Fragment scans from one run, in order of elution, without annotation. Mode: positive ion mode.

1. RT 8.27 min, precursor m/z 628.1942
438.2058 15.19%
371.0949 33.74%
361.0248 14.72%
359.0310 34.96%
357.0771 14.88%
356.0659 29.15%
355.1456 13.20%
355.0692 100.00%
342.0174 27.76%
299.0568 44.02%
286.0035 19.63%
285.0091 47.53%
282.0505 31.59%
281.0517 63.33%
268.0009 20.56%
267.0049 32.98%
226.0433 28.52%
225.0473 46.63%
223.0627 49.39%
209.0362 23.16%
147.0722 21.17%
125.9976 14.88%

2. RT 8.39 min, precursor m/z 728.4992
728.4965 100.00%
682.5750 19.20%
646.9343 17.98%
579.6984 24.08%
570.0225 17.37%
525.4041 25.90%
511.4035 20.72%
484.9449 16.16%
447.7285 20.12%
439.1884 20.42%
429.3154 15.85%
371.2360 16.46%
369.7758 17.37%
362.7882 23.77%
335.2156 21.04%
309.1259 19.20%
302.1447 16.76%
284.8033 16.16%
253.0968 22.24%
190.9017 15.85%
184.0726 19.20%
171.0558 29.25%

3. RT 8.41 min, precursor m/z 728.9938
728.9907 100.00%
727.4824 17.54%
726.9896 12.73%
720.5067 15.03%
589.4744 18.79%
562.8524 20.04%
544.7958 13.57%
448.3448 12.11%
445.1283 12.73%
444.7161 11.90%
439.1996 15.87%
428.2709 12.53%
389.9673 15.66%
380.7989 15.66%
346.7890 12.73%
305.9983 11.07%
284.8088 20.26%
284.1371 16.28%
268.8163 12.32%
206.8868 12.95%
181.1007 11.48%
115.0706 13.36%

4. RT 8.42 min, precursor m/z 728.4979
728.4988 100.00%
692.4911 11.51%
680.3729 11.31%
608.2685 11.31%
591.4844 8.33%
563.3889 9.72%
504.6691 10.52%
502.6691 10.12%
500.4909 10.31%
489.3007 9.33%
458.6814 12.70%
446.9576 16.66%
410.8214 11.31%
395.3336 8.93%
386.9878 8.93%
386.0777 11.11%
367.1855 20.63%
352.8686 11.90%
300.8016 13.70%
266.8261 16.87%
190.8996 10.12%
123.0522 19.64%

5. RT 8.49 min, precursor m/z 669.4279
669.4315 55.27%
623.0719 15.20%
622.0268 100.00%
588.8734 8.62%
527.3564 7.87%
505.0981 7.65%
492.0924 7.11%
478.0007 7.43%
411.2499 6.79%
410.2344 7.65%
362.9980 8.29%
321.2205 8.84%
284.8123 15.73%
265.2526 7.65%
262.2504 8.94%
242.8483 10.56%
225.0554 6.90%
190.9158 7.01%
190.0418 7.76%
175.0444 10.46%
168.0403 11.85%
126.0173 7.01%

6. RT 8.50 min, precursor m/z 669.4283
669.4239 44.29%
646.9291 7.47%
623.0314 21.61%
622.0250 100.00%
621.9690 9.72%
603.4815 5.31%
571.4704 6.03%
544.3962 6.21%
540.0043 5.22%
410.2370 5.22%
361.7506 6.75%
352.3035 8.82%
311.1000 9.36%
284.8066 5.67%
239.1055 5.58%
230.0678 5.13%
195.1758 7.47%
184.8871 7.11%
170.9350 6.66%
148.0179 5.67%
133.1080 9.18%
126.0225 10.26%

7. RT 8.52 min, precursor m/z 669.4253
669.4323 95.90%
625.0474 14.75%
623.0293 31.74%
622.1375 11.83%
622.0312 100.00%
546.5070 13.21%
480.9041 13.21%
450.3034 13.89%
446.7184 12.52%
385.2328 15.27%
361.2676 17.32%
359.1999 12.87%
335.2212 12.52%
286.8284 11.83%
286.8051 14.06%
285.8228 13.21%
284.8095 22.64%
282.8255 11.66%
263.2283 12.01%
235.0961 13.21%
184.8839 19.04%
171.1010 24.01%

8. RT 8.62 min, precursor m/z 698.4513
698.4475 100.00%
696.5799 13.50%
696.0623 13.11%
682.4861 17.81%
603.5290 14.09%
520.6818 17.03%
511.3995 14.87%
509.9556 13.70%
502.4929 14.09%
477.2676 14.87%
461.0485 15.86%
417.2402 13.11%
415.2253 11.94%
414.2082 14.67%
412.8118 20.74%
399.1190 16.25%
377.1064 12.13%
369.8054 24.85%
369.0108 13.11%
227.1272 13.50%
202.8962 12.33%
158.9618 12.52%

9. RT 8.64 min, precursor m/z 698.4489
698.4464 100.00%
659.0180 9.97%
656.1009 8.57%
619.4224 8.88%
601.5239 8.57%
599.5008 10.13%
557.8385 10.59%
511.4039 9.19%
457.2580 9.19%
411.2280 13.55%
307.2325 9.19%
303.2029 11.06%
291.2253 9.81%
289.2534 13.87%
280.8117 15.11%
264.8482 8.57%
261.1605 14.49%
260.0313 11.68%
227.1314 14.17%
190.9036 13.55%
189.1043 18.69%
164.0334 14.64%

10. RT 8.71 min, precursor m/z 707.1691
707.1674 100.00%
541.3589 3.12%
373.0994 3.34%
372.1051 3.15%
371.1580 2.74%
361.0235 5.00%
360.0361 6.05%
358.0627 6.52%
357.0733 7.23%
355.0686 6.59%
344.0234 5.86%
341.0288 2.90%
301.0635 4.14%
299.0588 7.00%
297.0941 2.74%
287.0078 7.48%
268.0054 4.23%
267.0063 5.38%
227.0421 3.59%
225.0466 8.69%
223.0658 6.84%
165.0712 3.09%

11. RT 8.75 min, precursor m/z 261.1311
261.1317 100.00%
233.1551 7.98%
191.8695 6.86%
184.0986 6.45%
154.0744 8.50%
135.1188 11.87%
135.0580 10.54%

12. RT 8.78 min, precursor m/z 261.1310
261.1312 100.00%
186.1078 10.89%
175.1210 7.80%
168.0738 9.19%
167.0614 5.77%
161.0956 12.29%
148.0880 6.41%

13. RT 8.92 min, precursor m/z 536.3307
435.0265 12.81%
426.1863 9.87%
421.2310 12.40%
383.1872 11.47%
381.8064 14.54%
379.7890 16.66%
371.1600 10.53%
366.1768 10.67%
365.1688 100.00%
363.7925 11.07%
354.8267 10.13%
337.8145 10.00%
336.7990 15.06%
319.7954 13.20%
318.7871 30.81%
309.1021 78.81%
282.2828 25.46%
254.2637 12.13%
253.0461 42.53%
184.8869 11.60%
182.8911 9.47%
147.1145 10.40%

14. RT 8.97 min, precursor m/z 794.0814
792.2720 2.74%
626.0954 2.74%
581.6230 2.86%
579.5184 2.74%
539.2520 3.09%
507.3695 3.09%
478.7231 2.90%
458.7329 2.82%
435.2277 3.09%
386.7445 3.01%
357.1334 3.75%
349.0473 2.78%
309.8326 2.98%
289.1457 2.78%
240.8827 2.71%
237.1519 3.32%
190.9015 12.56%
184.1346 2.82%
184.0724 100.00%
117.0881 5.29%
116.9031 3.01%
115.0784 4.64%

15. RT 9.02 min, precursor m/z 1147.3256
970.9749 10.41%
792.9901 11.24%
651.0442 9.81%
505.0383 9.81%
448.1127 13.51%
445.1216 16.38%
430.0850 28.71%
429.0860 32.06%
416.0363 11.96%
373.1035 21.89%
372.1090 21.29%
371.1021 22.25%
361.0369 12.44%
359.0277 19.14%
357.0639 24.05%
356.0770 23.80%
355.0710 100.00%
341.0128 20.21%
297.0788 15.31%
281.0505 10.53%
266.9954 21.66%
192.8996 11.96%

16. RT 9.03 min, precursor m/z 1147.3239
839.2286 11.67%
650.4352 9.75%
546.6409 9.63%
446.1143 11.31%
441.1737 10.71%
429.0845 35.50%
373.0984 18.53%
372.1064 28.88%
371.1030 52.69%
360.0305 22.02%
359.0187 22.74%
357.1233 9.39%
357.0658 38.62%
356.0728 24.79%
355.3167 9.51%
355.0691 100.00%
300.0716 17.93%
299.0719 15.41%
297.0776 10.47%
286.0033 11.67%
285.0040 14.81%
281.0459 12.63%

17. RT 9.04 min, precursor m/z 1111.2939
918.5175 21.33%
431.0905 34.33%
430.0789 22.39%
429.0844 58.40%
413.1454 16.20%
360.0299 40.50%
359.0325 34.33%
356.0735 41.36%
355.0705 100.00%
341.0117 24.30%
300.0595 45.85%
299.0633 46.70%
286.0188 17.91%
284.8168 24.73%
283.0608 30.05%
281.0530 43.29%
240.0898 45.85%
239.0946 23.02%
226.0493 21.11%
225.0437 56.05%
221.0832 76.32%
207.0373 18.76%

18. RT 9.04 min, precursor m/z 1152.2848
1152.2836 100.00%
737.1166 16.56%
685.4611 20.81%
446.1196 23.51%
445.1154 26.98%
430.0877 22.55%
373.1018 36.60%
372.1053 25.05%
371.1027 45.48%
360.0521 15.99%
360.0260 34.69%
359.0289 22.92%
357.0698 32.57%
356.0732 28.32%
355.0681 82.08%
341.0048 17.15%
299.0625 18.49%
298.1032 16.96%
292.2592 16.38%
281.0505 22.74%
226.0480 17.72%
224.0683 17.92%

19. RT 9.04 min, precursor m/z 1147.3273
505.1002 11.56%
503.1220 9.48%
463.0772 12.60%
446.1292 12.37%
445.1176 32.59%
431.0879 13.53%
430.0954 15.61%
429.0882 51.81%
415.0351 9.36%
372.0958 23.69%
371.1036 63.33%
360.0209 19.08%
359.0350 30.40%
356.0737 50.05%
355.1264 16.42%
355.0690 100.00%
303.0178 21.04%
301.0669 11.21%
299.0584 14.56%
282.0373 9.01%
281.0491 29.13%
271.9854 9.13%

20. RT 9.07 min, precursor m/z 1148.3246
524.1887 9.08%
504.1125 15.80%
447.1085 9.16%
445.1224 20.07%
431.0927 13.78%
430.0872 17.71%
429.0907 35.60%
415.0391 10.73%
374.0809 10.73%
373.1073 9.34%
372.1005 10.56%
371.1020 33.94%
360.0282 10.64%
359.0325 25.93%
358.0793 12.30%
357.0703 34.55%
356.0876 12.66%
356.0548 24.69%
355.0710 100.00%
281.0520 26.54%
239.0932 8.64%
223.0646 15.62%

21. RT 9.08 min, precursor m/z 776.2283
430.0872 13.56%
429.0915 11.48%
372.1016 9.66%
371.0996 17.66%
360.0303 16.83%
359.0300 20.15%
357.0692 35.28%
356.0714 38.75%
355.0709 100.00%
341.0189 22.44%
301.0556 11.53%
300.0664 18.18%
299.0628 39.06%
297.0829 12.78%
285.0101 21.25%
282.0564 12.31%
281.0531 28.78%
268.0029 9.92%
267.0035 12.99%
224.0607 12.00%
223.0646 31.37%
207.0287 9.61%

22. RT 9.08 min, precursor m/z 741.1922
429.0969 24.07%
415.0369 29.96%
360.0260 19.70%
359.0279 51.90%
355.0729 24.30%
344.9821 12.90%
343.0156 12.15%
342.0162 14.27%
341.0232 24.68%
326.9618 12.98%
301.0615 32.30%
300.0666 13.21%
299.0611 100.00%
283.0522 15.55%
282.0555 14.04%
281.0515 37.74%
239.0954 19.25%
226.0485 10.79%
225.0454 16.98%
167.0566 22.72%
149.0446 49.12%
147.0677 12.90%

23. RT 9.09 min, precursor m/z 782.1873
782.1877 100.00%
596.3997 4.44%
533.3249 4.66%
429.0919 4.33%
416.0417 4.72%
372.1013 4.61%
362.0262 6.22%
361.0171 4.66%
357.0702 8.77%
356.0655 6.94%
353.1867 4.50%
303.0578 6.22%
300.0706 5.05%
299.0668 12.21%
297.0754 4.38%
285.9995 7.10%
267.0118 7.94%
263.2320 6.61%
241.1117 5.16%
223.0707 5.50%
221.9049 5.77%
184.0776 4.72%

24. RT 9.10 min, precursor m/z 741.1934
503.1137 17.99%
415.0388 48.61%
359.0278 63.04%
355.0715 21.96%
344.9726 25.90%
342.0120 25.68%
341.0200 45.48%
301.0560 20.31%
300.0583 41.16%
299.0613 100.00%
285.0113 23.00%
282.0445 15.61%
281.0497 60.35%
239.0946 36.38%
226.0455 25.02%
225.0461 37.04%
223.0639 22.33%
221.0807 21.44%
207.0315 16.13%
167.0572 37.72%
149.0409 38.09%
147.0668 16.81%

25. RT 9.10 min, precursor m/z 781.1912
781.1876 100.00%
779.0415 4.79%
431.0862 6.39%
373.0968 6.53%
371.1036 4.82%
361.0234 3.38%
359.0446 3.73%
357.0578 5.78%
356.0733 13.06%
355.0714 15.55%
343.0157 4.92%
341.0240 3.69%
300.0632 7.73%
299.0635 4.14%
286.0201 3.38%
285.0081 9.74%
282.0541 3.73%
266.9994 4.65%
226.0452 3.56%
224.0651 4.27%
223.0627 5.23%
211.1329 5.06%

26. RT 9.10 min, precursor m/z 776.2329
431.0951 10.71%
429.0885 20.37%
415.0401 15.15%
371.1918 7.79%
371.1079 19.04%
361.0202 8.09%
360.0308 8.94%
359.0314 20.86%
357.0748 8.39%
356.0674 31.76%
355.0691 100.00%
342.0224 9.74%
341.0154 26.10%
301.0644 13.62%
300.0618 11.32%
299.0619 32.84%
297.0888 11.61%
285.0105 18.74%
281.0497 20.01%
226.0383 18.13%
223.0643 62.35%
149.0457 7.97%

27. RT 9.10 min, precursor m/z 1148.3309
447.1130 17.60%
445.1198 41.24%
431.0912 17.50%
430.0845 28.39%
429.0833 51.32%
373.0891 19.98%
372.0983 30.86%
371.1032 93.55%
360.0316 13.16%
359.0362 14.25%
357.0655 28.30%
356.0746 36.40%
355.0653 100.00%
342.0129 14.25%
301.0501 12.76%
299.0614 39.67%
297.0854 20.08%
285.0106 12.37%
281.0577 21.67%
223.0630 12.46%
194.9857 13.45%
147.0668 12.56%

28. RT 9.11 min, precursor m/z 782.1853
782.1904 100.00%
780.6082 16.48%
779.5149 10.37%
778.5002 11.11%
778.4655 10.00%
765.4936 17.60%
747.4634 11.11%
519.4847 13.89%
456.1723 9.82%
399.0409 15.74%
356.0673 10.92%
342.7704 12.22%
302.9992 10.00%
299.0626 10.37%
286.0028 11.48%
268.1503 10.74%
217.0653 10.92%
203.1148 13.15%
184.0710 14.08%
173.0955 11.85%
165.1385 15.00%
161.0936 17.40%

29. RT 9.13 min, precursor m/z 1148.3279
504.1051 8.58%
446.1377 8.28%
445.1196 41.19%
431.0934 9.41%
430.0842 18.15%
429.0909 38.18%
415.0414 13.48%
373.0967 16.71%
372.1001 23.41%
371.1018 64.31%
360.0316 8.96%
359.0310 22.14%
357.0681 23.27%
356.0665 31.54%
355.0679 100.00%
299.0586 36.30%
285.0186 11.82%
281.0476 8.13%
267.9994 11.75%
225.0461 12.95%
223.0623 28.32%
149.0439 9.64%

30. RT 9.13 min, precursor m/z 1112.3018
611.6101 17.38%
584.8524 18.99%
563.5217 20.43%
504.1238 20.25%
451.0093 17.03%
430.1135 23.12%
430.0777 20.43%
429.0839 73.49%
415.0318 32.79%
359.0258 29.39%
356.0678 77.59%
355.0685 82.08%
300.0633 35.67%
299.0670 51.42%
281.0488 30.83%
239.0979 100.00%
226.0501 27.59%
222.0999 17.57%
221.0823 46.95%
207.0323 17.20%
167.0476 21.68%
165.0737 21.86%

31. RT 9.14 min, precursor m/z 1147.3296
573.1926 9.97%
503.1069 17.35%
446.1289 10.57%
445.1205 36.60%
431.0857 12.46%
430.0869 31.30%
429.0873 53.12%
418.0322 10.57%
416.0266 10.87%
372.0961 15.15%
371.1006 72.07%
360.0115 10.67%
359.0290 25.22%
357.0673 18.85%
356.0678 24.33%
355.0702 100.00%
343.0106 11.96%
341.0164 16.35%
299.0623 34.01%
281.0532 36.89%
223.0610 28.52%
221.0852 14.66%

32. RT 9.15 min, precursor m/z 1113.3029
477.0295 18.80%
430.0850 36.67%
429.0833 96.53%
416.0354 19.17%
415.0435 26.46%
359.0257 69.14%
356.0682 30.10%
355.0678 76.07%
341.0166 31.20%
314.9738 21.53%
299.0593 49.46%
285.0230 23.35%
282.0503 42.16%
241.0893 29.00%
240.0923 32.30%
239.0953 100.00%
227.0409 26.64%
225.0435 63.67%
221.0846 46.90%
167.0514 63.33%
149.0447 37.96%
147.0645 20.80%

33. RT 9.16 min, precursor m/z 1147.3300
447.1079 8.91%
446.1300 9.14%
445.1277 18.97%
431.0846 10.68%
430.0917 14.98%
429.0904 76.81%
429.0481 8.06%
373.1128 20.74%
372.1037 15.89%
371.1046 66.75%
371.0655 7.53%
357.0676 31.96%
356.0719 23.73%
355.0675 100.00%
299.0650 41.02%
298.9989 7.53%
298.0844 7.76%
297.0900 8.60%
283.0555 7.84%
281.0549 28.64%
226.0470 7.45%
223.0686 15.52%

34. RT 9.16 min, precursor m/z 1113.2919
830.0381 12.76%
607.4225 13.06%
503.1059 17.58%
462.2308 14.15%
431.0894 13.22%
430.0897 40.60%
429.0894 100.00%
360.0351 17.10%
359.0316 45.56%
356.0709 63.48%
355.0666 43.70%
341.0195 49.46%
314.8077 12.60%
299.0621 61.43%
296.1011 21.15%
295.1126 14.47%
281.0533 19.59%
239.0937 44.95%
235.1483 14.47%
192.0727 13.53%
167.0545 19.91%
147.0621 18.04%

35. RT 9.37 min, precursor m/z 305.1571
305.1603 100.00%
284.9812 11.24%
230.8777 7.87%
183.0178 11.10%
135.1176 6.04%

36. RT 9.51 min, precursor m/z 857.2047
857.2009 100.00%
855.2097 99.32%
579.5411 4.84%
553.1141 4.96%
417.0351 4.72%
359.1575 7.08%
359.0738 4.72%
358.0753 6.23%
357.0684 14.22%
356.0657 8.72%
355.0674 5.93%
355.0283 5.21%
353.2751 5.21%
300.0518 4.96%
299.0659 5.93%
287.0138 5.39%
285.9586 4.96%
270.0670 4.60%
267.0242 5.87%
228.0458 5.39%
173.0025 4.78%
107.9699 6.48%

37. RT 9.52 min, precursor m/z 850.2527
446.1111 9.50%
429.0840 54.54%
415.0338 11.03%
372.1028 18.25%
371.1014 34.03%
361.0275 8.94%
359.0358 21.17%
357.0676 15.53%
356.0730 40.23%
355.0724 100.00%
343.0202 10.96%
342.0136 15.65%
341.0182 16.98%
319.1899 7.60%
300.0791 8.87%
299.0630 52.98%
297.0849 10.46%
285.0073 14.06%
281.0508 12.73%
267.0043 8.56%
223.0649 39.87%
207.0300 11.66%

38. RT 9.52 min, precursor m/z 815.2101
418.9892 15.60%
415.0664 21.07%
415.0356 24.76%
360.0269 21.20%
359.0248 23.12%
357.0631 22.99%
356.0737 26.54%
356.0484 27.49%
355.0683 100.00%
341.0150 34.33%
299.0632 79.74%
286.0058 12.45%
282.0535 24.62%
281.0494 20.65%
268.0046 21.20%
266.9977 19.29%
239.0935 19.97%
225.0414 15.45%
221.0679 18.88%
168.1172 15.19%
150.0482 16.42%
149.0424 22.44%

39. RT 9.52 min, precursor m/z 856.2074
856.2045 100.00%
432.2170 17.12%
431.0881 8.86%
404.1852 9.21%
399.1693 10.16%
381.8185 9.21%
378.4268 9.33%
374.9695 10.51%
360.0278 11.10%
358.0617 13.81%
357.0711 36.37%
356.0697 20.91%
341.0137 15.59%
288.0168 9.45%
285.0054 21.62%
284.8174 8.74%
283.0725 10.87%
282.1042 9.68%
234.0967 9.68%
203.1345 8.86%
190.9279 14.17%
145.0986 10.39%

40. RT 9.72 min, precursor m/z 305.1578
305.1582 100.00%
303.1885 12.87%
275.1227 14.04%
235.9040 14.62%
232.0593 10.92%
231.0858 9.55%
217.9142 8.38%
216.8758 10.72%
209.1332 13.65%
198.9664 7.99%
161.8785 14.04%
149.0058 12.48%
148.0050 11.89%

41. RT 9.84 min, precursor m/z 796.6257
796.6208 7.86%
794.5318 9.76%
794.4744 6.21%
793.4857 9.63%
645.0594 7.10%
617.1014 6.72%
561.8588 7.35%
432.1765 7.23%
414.8684 9.76%
329.1600 11.91%
293.2029 7.10%
278.9180 8.37%
260.9229 8.62%
217.1022 8.49%
213.0143 11.54%
201.9928 6.84%
201.0602 9.63%
191.0543 12.67%
190.9037 24.46%
185.0808 11.28%
184.0736 100.00%
181.9596 9.76%

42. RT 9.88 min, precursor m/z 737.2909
735.4445 14.98%
632.0028 9.50%
593.3951 12.72%
576.5025 10.47%
571.3943 17.87%
571.3528 10.31%
570.3950 24.96%
569.3777 100.00%
512.0325 12.72%
457.2541 20.45%
439.2010 12.08%
400.2168 9.50%
392.2339 10.95%
318.9682 9.34%
247.2095 10.14%
234.1208 17.24%
231.1177 9.50%
183.9463 9.34%
181.8757 15.45%
174.0853 15.62%
147.9978 10.31%
119.9576 12.56%

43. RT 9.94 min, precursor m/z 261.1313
261.1340 100.00%
233.8998 6.77%
230.8933 5.42%
220.8660 9.73%
219.0298 13.79%
218.1337 5.54%
200.8777 5.91%
187.8805 14.28%
172.8783 9.85%
167.8745 6.52%
167.0679 9.61%
161.0560 3.45%
148.0687 8.99%
121.1041 9.85%
121.0650 10.22%

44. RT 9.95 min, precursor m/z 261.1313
261.1341 100.00%
232.8703 6.78%
230.8869 5.20%
230.8603 4.86%
229.8671 4.52%
219.1493 10.85%
202.8715 11.41%
189.0147 7.91%
178.0654 9.27%
136.9892 8.47%
130.9888 6.89%
127.9670 8.25%

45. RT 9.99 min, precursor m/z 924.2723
431.0878 7.12%
430.0840 14.77%
429.0844 26.49%
372.0980 12.59%
371.0994 20.20%
360.0306 12.08%
359.0739 6.87%
359.0295 33.28%
357.0638 22.31%
356.0703 25.95%
355.0688 100.00%
343.0177 8.53%
342.0246 6.37%
341.0243 14.70%
300.0607 6.21%
299.0627 42.60%
297.0864 10.89%
285.0063 22.64%
281.0509 22.64%
225.0458 9.52%
224.0634 9.23%
223.0622 12.62%

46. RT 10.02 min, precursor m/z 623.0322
623.0323 100.00%
559.0215 5.69%
558.0152 37.58%
541.0335 6.94%
540.9991 10.67%
540.0056 94.06%
478.9808 5.43%
477.9890 38.18%
475.9981 26.51%
455.9910 19.85%
416.9694 5.80%
415.9710 19.24%
413.9733 14.35%
393.9704 18.53%
371.9725 5.10%
352.9466 7.08%
351.9604 11.28%
331.9552 20.55%
289.9413 6.11%
287.9449 5.14%
274.9363 6.65%
248.9821 5.26%

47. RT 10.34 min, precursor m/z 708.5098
667.5895 9.86%
665.4877 11.00%
664.4544 14.04%
663.4757 11.76%
663.4364 26.42%
609.3885 12.65%
608.4814 15.81%
608.3922 38.06%
607.3951 74.32%
559.4768 9.99%
553.3365 18.33%
552.3586 22.89%
552.3185 15.17%
551.3271 96.73%
496.2674 40.21%
495.2662 100.00%
495.2071 10.36%
439.1783 20.10%
363.1872 9.61%
327.0493 15.04%
269.8299 9.74%
146.9782 10.36%

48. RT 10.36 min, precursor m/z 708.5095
665.4866 9.94%
664.4527 27.25%
663.4631 35.40%
609.3952 7.91%
608.7189 5.47%
608.3942 33.33%
607.7213 5.11%
607.4620 5.65%
607.3918 85.55%
553.3770 5.00%
552.3289 52.83%
552.2805 5.77%
551.3284 100.00%
497.2891 5.95%
496.2641 17.66%
495.2660 87.45%
440.2292 5.29%
440.1980 5.00%
439.2073 12.08%
411.0002 5.65%
242.1072 6.67%
123.1178 6.43%

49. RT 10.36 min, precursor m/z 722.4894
707.7003 2.75%
686.4327 3.40%
685.4362 100.00%
685.2304 3.19%
667.7819 2.71%
664.4799 4.36%
663.4598 4.53%
608.3956 6.38%
607.3834 12.05%
566.4848 2.92%
555.2422 2.71%
552.3775 2.88%
552.3195 8.37%
551.3248 17.47%
496.2809 4.53%
495.2625 25.27%
440.2423 2.82%
439.1965 3.02%
401.0302 3.54%
245.1012 2.92%
177.0427 3.81%
116.9931 3.54%

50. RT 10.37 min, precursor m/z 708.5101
705.7042 5.48%
665.4656 8.46%
664.4530 25.02%
663.4503 59.42%
660.4612 5.55%
643.1034 5.13%
608.3932 46.53%
607.3884 100.00%
553.3353 10.40%
552.3303 38.13%
551.3276 83.50%
529.0115 5.76%
497.2701 9.16%
496.2664 30.66%
495.2669 78.66%
495.2188 7.84%
439.2555 6.10%
439.2011 25.44%
358.0119 6.93%
257.9502 6.45%
256.0149 5.62%
204.9942 5.20%

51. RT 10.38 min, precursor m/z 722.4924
686.4454 16.17%
685.4327 100.00%
664.4397 6.35%
663.4440 6.57%
657.9332 4.77%
608.4015 8.87%
607.3923 11.85%
553.4235 5.28%
553.3294 4.66%
552.3211 10.50%
551.3259 23.07%
496.2692 13.20%
495.2661 9.27%
464.9622 5.78%
439.2078 5.73%
283.0019 4.94%
279.0435 5.22%
245.0610 4.77%
238.1072 4.49%
187.9916 6.18%
134.0196 4.83%
115.0760 4.83%

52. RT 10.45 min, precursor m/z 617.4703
615.5884 16.76%
615.5495 10.80%
595.4626 13.40%
574.3633 10.99%
561.3451 18.43%
560.5239 48.41%
559.5156 100.00%
551.9815 12.85%
540.0090 17.13%
539.0190 17.32%
478.0041 18.99%
415.1455 11.73%
393.0111 10.80%
382.9859 14.89%
352.9523 11.55%
349.9636 15.45%
345.0145 12.48%
312.9281 10.80%
275.1208 16.76%
255.0368 14.53%
252.8726 12.48%
143.9565 12.85%

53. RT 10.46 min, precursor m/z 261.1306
261.1304 100.00%
233.9015 7.58%
210.8809 15.59%
202.8629 12.88%
201.1144 15.31%
194.8678 13.88%
189.0039 10.59%
176.1171 12.02%
169.0871 4.15%

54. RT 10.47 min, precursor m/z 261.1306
261.1302 100.00%
259.1884 5.29%
258.2815 5.38%
230.8690 8.22%
228.8914 5.48%
184.0939 6.52%
175.8531 4.72%
172.8439 8.87%
159.0919 5.85%
115.9624 10.39%

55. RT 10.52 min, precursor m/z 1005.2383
1005.2408 100.00%
1003.2241 92.63%
874.0022 10.41%
872.2482 12.71%
776.6452 11.18%
714.9592 12.71%
624.5289 9.65%
568.9893 11.94%
553.2393 9.95%
511.1097 9.50%
487.1557 9.19%
433.0841 11.49%
358.0587 13.94%
357.0688 19.30%
341.0903 13.78%
335.0531 11.18%
310.9536 9.80%
282.0474 11.33%
233.0240 12.25%
226.9526 13.94%
191.9048 11.33%
158.9641 11.03%

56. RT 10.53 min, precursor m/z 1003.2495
1003.2448 100.00%
824.0085 14.06%
703.0137 14.42%
634.4222 18.46%
434.0368 14.94%
433.0104 16.17%
430.0911 17.05%
371.0996 29.52%
361.1142 16.70%
360.0284 18.63%
359.0311 27.76%
358.9787 17.22%
356.0688 46.75%
355.0711 43.58%
355.0336 16.87%
343.0374 15.99%
267.0034 14.42%
266.1683 13.88%
244.9656 14.23%
203.0158 14.59%
172.0355 15.30%
167.0592 14.42%

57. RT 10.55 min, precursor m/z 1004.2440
1004.2499 100.00%
883.2146 16.01%
835.3141 13.80%
669.0203 16.01%
638.9857 14.78%
593.0438 13.54%
590.5101 14.29%
587.4653 13.80%
497.1077 22.90%
446.9776 22.66%
373.1373 19.70%
372.0879 17.98%
365.0179 15.77%
355.0724 20.20%
323.1611 22.66%
304.9693 16.49%
281.0479 20.20%
266.9925 15.77%
254.8499 20.94%
216.9232 17.00%
178.0852 15.26%
106.9656 17.49%

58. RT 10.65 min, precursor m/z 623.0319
623.0295 100.00%
621.4120 21.86%
558.0231 17.46%
541.0069 30.36%
540.0065 86.48%
477.9853 30.67%
475.9929 15.01%
455.9903 27.41%
455.9681 19.42%
445.0040 15.83%
415.9826 25.45%
412.9801 13.87%
411.9860 21.05%
401.0097 14.85%
331.0119 14.36%
323.1601 13.87%
288.9311 12.73%
269.9394 12.73%
222.9702 14.68%
208.0241 12.89%
207.9868 15.34%
129.9868 12.89%

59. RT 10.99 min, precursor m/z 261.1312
261.1317 100.00%
259.1157 10.33%
220.1385 9.08%
218.1460 10.19%
211.8976 5.03%

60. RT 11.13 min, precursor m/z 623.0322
623.0327 87.27%
620.3990 49.86%
541.9950 22.11%
540.0492 21.53%
539.9952 100.00%
538.0075 30.04%
498.9303 24.93%
477.9955 31.73%
455.9859 36.26%
434.9645 24.08%
416.9544 36.84%
393.9668 31.46%
371.9705 20.68%
350.9975 33.99%
311.1747 28.33%
284.0949 21.25%
270.9944 26.64%
251.0018 20.40%
213.0166 28.62%
210.0833 20.68%
125.9915 30.04%
105.0015 25.80%

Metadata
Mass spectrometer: maXis
Method: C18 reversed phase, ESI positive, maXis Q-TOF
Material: sulfamethazine, sulfamethizole, sulfachloropyridazine, sulfadimethoxine, amitriptyline, coumarin-314
Run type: standard
Data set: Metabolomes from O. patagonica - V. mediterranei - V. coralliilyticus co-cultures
